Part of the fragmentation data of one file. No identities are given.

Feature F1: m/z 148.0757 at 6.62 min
103.0542 0.215 / 105.0698 0.059 / 131.0491 1.000 / 148.0756 0.395
